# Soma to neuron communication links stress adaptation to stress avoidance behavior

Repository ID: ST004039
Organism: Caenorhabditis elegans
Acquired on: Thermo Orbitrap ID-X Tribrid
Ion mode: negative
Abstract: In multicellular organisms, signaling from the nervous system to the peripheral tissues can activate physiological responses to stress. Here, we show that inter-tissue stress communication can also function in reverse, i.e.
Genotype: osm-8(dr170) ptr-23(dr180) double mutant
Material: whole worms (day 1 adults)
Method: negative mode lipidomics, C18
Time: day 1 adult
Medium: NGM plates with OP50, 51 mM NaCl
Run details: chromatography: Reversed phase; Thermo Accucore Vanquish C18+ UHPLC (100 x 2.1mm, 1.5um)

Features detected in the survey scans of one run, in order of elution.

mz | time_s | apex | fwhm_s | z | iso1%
467.3026 | 1201 | 6.5e4 | 135 | - | -
947.7899 | 1203 | 7.6e4 | 6 | - | -
973.8062 | 1203 | 4.7e4 | 12 | - | -
1022.8140 | 1204 | 3.6e5 | 8 | 1 | 56
313.0783 | 1204 | 2.3e5 | 6 | - | -
1016.8035 | 1204 | 1.2e5 | 6 | 1 | 57
399.3295 | 1204 | 5.5e4 | 92 | - | -
966.7878 | 1206 | 5.9e4 | 9 | 1 | 67
657.5310 | 1206 | 4.9e4 | 6 | - | -
521.5299 | 1207 | 8.8e4 | 15 | 1 | 42
271.2277 | 1207 | 7.5e4 | 157 | - | -
948.6920 | 1207 | 4.9e4 | 11 | - | -
996.8335 | 1209 | 2.8e5 | 6 | 1 | 61
507.5142 | 1209 | 2.1e5 | 6 | - | -
311.2954 | 1209 | 1.1e5 | 106 | - | -
751.6445 | 1209 | 4.9e4 | 9 | - | -
992.8032 | 1211 | 3.5e5 | 8 | 1 | 67
971.7893 | 1211 | 4.2e4 | 6 | - | -
968.8029 | 1212 | 6.9e4 | 9 | 1 | 71
1010.8138 | 1214 | 2.6e5 | 8 | 1 | 69
1018.8194 | 1214 | 1.5e5 | 6 | 1 | 61
463.3277 | 1214 | 1.2e5 | 125 | - | -
701.5935 | 1214 | 7.1e4 | 54 | 1 | 44
893.7214 | 1214 | 6.4e4 | 8 | - | -
962.7076 | 1214 | 5.3e4 | 11 | - | -
940.5160 | 1215 | 3.7e5 | 5 | - | -
980.8036 | 1215 | 2.9e5 | 9 | 1 | 59
752.7129 | 1215 | 2.0e5 | 6 | 1 | 43
290.9686 | 1215 | 1.5e5 | 78 | - | -
285.2711 | 1215 | 1.4e5 | 97 | - | -
369.2827 | 1215 | 1.4e5 | 93 | - | -
537.3465 | 1215 | 1.0e5 | 135 | - | -
391.2883 | 1215 | 8.2e4 | 86 | - | -
468.2813 | 1215 | 6.1e4 | 93 | - | -
974.7078 | 1215 | 5.9e4 | 11 | 1 | 71
325.3110 | 1215 | 5.4e4 | 78 | - | -
777.5909 | 1215 | 4.8e4 | 35 | - | -
417.3218 | 1217 | 1.4e5 | 122 | - | -
257.2397 | 1217 | 7.0e4 | 95 | - | -
258.0230 | 1217 | 6.2e4 | 50 | - | -
1036.8294 | 1217 | 5.0e4 | 11 | 1 | 70
1006.8187 | 1218 | 1.1e5 | 11 | 1 | 66
907.7377 | 1220 | 8.4e4 | 6 | - | -
283.2552 | 1220 | 6.7e4 | 33 | - | -
341.9656 | 1221 | 9.0e4 | 64 | - | -
1008.8347 | 1223 | 2.6e5 | 6 | 1 | 62
1020.8337 | 1223 | 6.5e4 | 15 | - | -
950.7080 | 1223 | 5.7e4 | 8 | - | -
982.8190 | 1224 | 1.5e5 | 10 | 1 | 61
283.2732 | 1224 | 4.8e4 | 70 | - | -
955.7803 | 1226 | 8.5e4 | 7 | 1 | 52
1024.8289 | 1226 | 5.8e4 | 10 | - | -
895.7388 | 1226 | 4.7e4 | 7 | - | -
403.3063 | 1226 | 4.2e4 | 105 | - | -
964.7236 | 1227 | 4.7e4 | 5 | - | -
314.0097 | 1229 | 6.7e4 | 64 | - | -
776.6146 | 1230 | 1.1e5 | 67 | - | -
926.7081 | 1230 | 5.3e4 | 11 | - | -
283.2560 | 1231 | 6.1e4 | 22 | - | -
1008.8352 | 1233 | 1.2e5 | 6 | 1 | 68
968.5472 | 1235 | 1.1e5 | 4 | - | -
1063.8745 | 1236 | 2.1e5 | 4 | - | -
775.6119 | 1236 | 1.6e5 | 76 | - | -
909.5061 | 1236 | 1.6e5 | 5 | - | -
1010.8496 | 1237 | 7.9e4 | 6 | 1 | 57
952.7233 | 1237 | 6.1e4 | 7 | 1 | 82
949.7488 | 1237 | 4.5e4 | 7 | - | -
310.2022 | 1238 | 2.1e5 | 128 | - | -
932.8273 | 1242 | 1.4e5 | 4 | 1 | 85
983.8116 | 1242 | 1.3e5 | 8 | 1 | 58
263.9398 | 1242 | 6.0e4 | 48 | - | -
938.7737 | 1244 | 2.4e5 | 10 | 1 | 38
946.8430 | 1248 | 6.7e4 | 5 | 1 | 52
913.7486 | 1250 | 4.2e4 | 7 | 1 | 54
916.8323 | 1252 | 8.6e4 | 3 | 1 | 52
927.7646 | 1254 | 5.3e4 | 4 | 1 | 55
960.8584 | 1254 | 8.9e4 | 3 | 1 | 66
1011.8428 | 1256 | 5.4e4 | 5 | 1 | 67
255.2362 | 1256 | 6.0e4 | 12 | - | -
901.7489 | 1259 | 1.3e5 | 4 | 1 | 60
915.7646 | 1261 | 1.2e5 | 4 | 1 | 52
941.7799 | 1263 | 4.2e4 | 5 | 1 | 72
288.0035 | 1265 | 4.8e4 | 18 | - | -
341.1453 | 1265 | 4.7e4 | 55 | - | -
903.7646 | 1266 | 5.8e4 | 4 | 1 | 70
917.7802 | 1268 | 6.6e4 | 4 | 1 | 72
255.2362 | 1269 | 6.7e4 | 7 | - | -
929.7802 | 1271 | 1.3e5 | 3 | 1 | 61
943.7953 | 1273 | 1.2e5 | 4 | - | -
944.7990 | 1274 | 8.0e4 | 4 | 1 | 38
990.6256 | 1275 | 2.3e5 | 4 | 1 | 56
957.8112 | 1275 | 7.4e4 | 5 | 1 | 71
289.9981 | 1276 | 1.5e5 | 157 | - | -
931.7958 | 1278 | 7.6e4 | 4 | - | -
283.2548 | 1279 | 4.7e4 | 7 | - | -
945.8114 | 1279 | 5.2e4 | 5 | 1 | 54
293.1756 | 1280 | 3.8e5 | 228 | - | -
288.9979 | 1281 | 3.2e5 | 215 | - | -
289.0341 | 1282 | 8.9e4 | 49 | - | -
294.1789 | 1282 | 7.9e4 | 152 | - | -
